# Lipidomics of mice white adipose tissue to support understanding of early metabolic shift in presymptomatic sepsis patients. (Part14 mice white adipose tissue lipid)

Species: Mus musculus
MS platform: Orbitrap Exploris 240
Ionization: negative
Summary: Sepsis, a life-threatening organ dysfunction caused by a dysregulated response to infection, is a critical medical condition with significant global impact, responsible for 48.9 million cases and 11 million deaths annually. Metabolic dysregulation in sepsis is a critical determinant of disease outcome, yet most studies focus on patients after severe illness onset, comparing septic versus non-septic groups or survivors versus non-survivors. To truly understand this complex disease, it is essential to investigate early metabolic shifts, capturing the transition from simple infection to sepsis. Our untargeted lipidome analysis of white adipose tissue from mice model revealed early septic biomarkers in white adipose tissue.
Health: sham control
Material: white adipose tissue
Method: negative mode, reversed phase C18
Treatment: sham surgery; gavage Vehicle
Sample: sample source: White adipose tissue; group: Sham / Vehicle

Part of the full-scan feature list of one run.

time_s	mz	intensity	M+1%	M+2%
464	210.950	6.2e5	-	-
464	819.549	2.1e5	-	-
465	1007.536	1.6e5	-	-
465	346.018	1.5e5	-	-
465	271.921	1.5e5	-	-
466	493.242	3.6e5	-	-
466	299.002	3.0e5	-	-
466	836.543	2.0e5	-	-
467	341.049	2.8e5	14	-
467	239.949	2.5e5	-	-
467	256.955	4.8e5	-	-
467	221.889	1.3e5	-	-
471	854.060	1.1e6	54	49
471	852.063	9.2e5	72	-
471	872.119	3.4e5	-	-
471	844.032	2.5e5	60	62
471	842.034	1.6e5	68	-
472	761.581	1.3e5	-	-
473	862.092	1.1e6	61	77
473	815.174	1.7e5	-	-
473	873.119	2.1e5	76	32
473	925.075	1.9e5	-	-
474	923.077	2.5e5	-	-
474	1026.520	1.7e5	55	-
474	939.160	1.4e5	75	78
475	869.165	7.6e5	82	105
475	897.188	2.3e5	86	62
475	831.585	1.9e5	-	-
475	959.536	1.8e5	-	-
475	1011.130	1.4e5	54	-
475	904.157	1.4e5	80	39
475	947.181	8.9e5	84	68
475	833.189	8.2e5	80	66
475	610.273	8.0e5	38	34
475	521.082	4.5e5	43	31
475	932.102	4.2e5	72	62
475	1007.148	4.0e5	88	81
475	591.348	2.9e5	40	-
475	818.546	1.8e5	-	-
476	893.155	9.4e5	85	82
476	567.088	6.0e5	47	32
476	803.105	4.6e5	82	55
476	922.075	2.9e5	-	-
476	994.646	1.8e5	62	50
476	929.132	1.7e5	67	96
476	620.301	1.6e5	40	-
476	984.618	1.6e5	78	79
476	956.152	1.3e5	-	-
477	590.215	9.5e5	34	91
477	879.193	6.4e5	-	-
477	786.529	6.2e5	46	-
477	880.194	6.0e5	85	41
477	896.563	5.5e5	51	-
477	958.533	2.8e5	-	-
477	924.075	2.8e5	-	-
477	1038.076	2.2e5	80	74
477	863.162	2.1e5	62	55
477	896.187	2.1e5	-	-
477	1028.048	1.9e5	89	101
477	604.239	1.9e5	41	-
477	903.156	1.6e5	-	-
477	964.549	1.5e5	52	-
477	624.325	1.3e5	-	-
477	594.209	3.2e5	-	-
477	806.495	1.4e5	-	-
477	492.109	1.4e5	-	-
478	257.819	1.5e5	-	-
478	722.294	1.5e5	-	-
478	724.291	1.5e5	-	-
481	968.100	2.6e5	-	-
481	967.104	1.8e5	-	-
482	970.092	1.3e5	-	-
482	1112.106	1.4e5	-	-
482	1078.108	1.3e5	-	-
483	1037.088	5.8e5	-	-
483	1090.104	4.3e5	-	-
483	1094.099	2.6e5	53	-
483	1053.094	2.1e5	-	-
483	1084.130	1.6e5	-	-
484	1006.153	4.2e5	-	-
484	1038.130	3.1e5	-	-
484	1034.156	2.7e5	97	94
484	1048.159	2.4e5	-	-
484	502.859	1.6e5	-	-
484	655.158	1.5e5	-	-
484	996.125	3.6e5	-	-
484	1108.109	2.3e5	92	-
484	1066.208	2.2e5	-	-
484	985.213	2.1e5	-	-
484	969.162	1.9e5	-	-
484	1033.020	1.8e5	-	-
484	994.200	1.6e5	-	-
484	1077.107	1.5e5	-	-
484	1067.134	1.5e5	-	-
484	315.058	1.4e5	-	-
485	298.046	6.1e5	-	-
485	1092.103	5.5e5	-	-
485	954.128	4.2e5	87	52
485	976.232	3.7e5	-	-
485	1100.132	3.5e5	97	-
485	320.886	2.0e5	-	-
485	310.931	2.0e5	-	-
485	1111.110	1.8e5	-	-
486	203.087	8.5e5	-	-
486	953.106	2.7e5	-	-
486	729.177	2.7e5	66	-
486	372.901	2.7e5	-	-
486	317.072	2.3e5	-	-
486	1079.110	2.1e5	63	58
486	1071.179	1.9e5	-	-
486	1090.180	1.7e5	91	-
486	242.056	1.3e5	-	-
486	225.025	1.1e6	-	-
486	997.122	5.1e5	90	51
486	669.120	4.3e5	-	-
486	1091.106	4.0e5	-	-
486	299.044	3.7e5	-	-
486	1065.211	3.4e5	-	-
486	1054.093	2.7e5	-	-
486	1028.098	2.7e5	-	-
486	378.918	2.3e5	-	-
486	1072.180	2.2e5	99	-
486	434.872	2.1e5	-	-
486	508.876	2.1e5	-	-
486	1065.124	2.0e5	-	-
487	579.070	6.9e5	60	41
487	1068.065	6.6e5	91	62
487	741.160	5.7e5	75	-
487	953.130	5.5e5	-	-
487	508.122	5.0e5	48	-
487	952.333	4.7e5	82	-
487	1055.093	4.0e5	73	59
487	670.120	3.6e5	-	-
487	1064.221	3.4e5	-	-
487	1120.137	2.9e5	-	-
487	440.888	2.9e5	-	-
487	671.119	2.8e5	-	-
487	1110.107	2.6e5	-	-
487	1063.228	2.5e5	-	-
487	1042.048	2.0e5	-	-
487	227.493	1.6e5	-	-
487	1038.205	1.6e5	-	-
487	238.312	1.4e5	-	-
487	238.062	1.4e5	-	-
487	237.812	1.4e5	-	-
487	1012.231	1.4e5	-	-
488	1066.068	3.8e5	85	-
488	201.071	2.6e5	-	-
488	987.211	2.3e5	-	-
488	937.182	2.1e5	-	-
488	390.094	1.8e5	-	-
488	1048.112	1.7e5	90	-
488	507.121	8.2e5	-	-
488	1005.152	4.4e5	-	-
488	995.195	2.4e5	89	66
488	1089.184	1.9e5	-	-
488	731.177	1.8e5	-	-
488	932.223	1.6e5	-	-
488	1063.125	1.6e5	-	-
489	995.124	4.6e5	-	-
489	241.063	2.7e5	-	-
489	1118.137	2.5e5	93	-
489	1103.133	2.3e5	-	-
490	1093.102	4.0e5	-	-
490	1067.205	1.9e5	-	-
490	1084.131	1.5e5	-	-
490	203.082	3.8e5	-	-
490	867.185	2.2e5	-	-
490	594.123	1.7e5	-	-
491	203.074	3.5e5	-	-
491	1041.193	1.8e5	-	-
491	993.200	1.4e5	-	-
492	1039.129	2.7e5	-	-
492	966.101	2.7e5	-	-
492	819.175	2.6e5	-	-
492	976.130	2.1e5	77	-
492	654.088	1.8e5	-	-
492	227.491	1.3e5	-	-
492	793.141	5.4e5	-	-
492	1029.098	2.8e5	-	-
492	744.226	2.5e5	-	-
492	1085.131	2.0e5	-	-
493	968.088	3.4e5	-	-
493	927.562	3.3e5	-	-
493	832.511	2.9e5	48	-
493	811.127	1.9e5	-	-
493	673.096	1.3e5	-	-
493	902.178	1.3e5	-	-
493	865.591	6.9e5	39	-
493	653.087	4.2e5	-	-
494	859.185	4.2e5	75	73
494	743.052	3.6e5	-	-
494	671.099	2.9e5	-	-
494	982.088	2.1e5	77	-
494	745.050	1.9e5	-	-
494	794.141	1.7e5	-	-
495	792.142	9.5e5	-	-
495	959.055	5.3e5	-	-
495	796.598	4.8e5	-	-
495	920.081	4.3e5	81	-
